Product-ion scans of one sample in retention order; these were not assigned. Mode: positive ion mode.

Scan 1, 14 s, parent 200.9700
100.024:17 105.003:17 128.019:100 129.020:27 130.017:39 146.030:19 185.985:55 186.984:45 190.989:47 200.972:13

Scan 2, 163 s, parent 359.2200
79.054:70 81.070:100 91.054:67 93.070:89 95.085:90 105.070:64 107.085:60 119.086:70 131.085:69 180.102:63

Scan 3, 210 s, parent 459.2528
395.256:100 396.259:14 459.254:82

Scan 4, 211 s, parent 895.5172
395.255:44 396.256:4 459.254:100 460.257:10

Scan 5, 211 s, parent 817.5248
381.261:41 382.265:4 395.256:62 396.259:8 459.254:100 460.257:14

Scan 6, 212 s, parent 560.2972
123.079:20 281.172:6 303.154:100 560.295:10

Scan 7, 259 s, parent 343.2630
69.034:70 75.044:70 81.070:100 89.060:100 91.054:80 93.070:70 95.085:86 101.060:88 119.086:71 133.086:74

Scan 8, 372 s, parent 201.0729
128.143:37 201.073:100

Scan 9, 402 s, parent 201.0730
53.935:4 128.144:34 201.073:100

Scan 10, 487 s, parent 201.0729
90.977:11 101.059:1 128.143:2 160.087:2 201.073:100

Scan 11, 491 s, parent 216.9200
80.948:100 90.977:29

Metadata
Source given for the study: environmental samples
MS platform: Q Exactive
Study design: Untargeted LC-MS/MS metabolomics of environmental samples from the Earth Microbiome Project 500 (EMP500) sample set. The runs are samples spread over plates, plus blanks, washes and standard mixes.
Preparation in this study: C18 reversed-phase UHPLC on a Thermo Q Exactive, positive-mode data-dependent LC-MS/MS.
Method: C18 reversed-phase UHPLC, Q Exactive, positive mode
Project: EMP 500 Metabolomics
Repository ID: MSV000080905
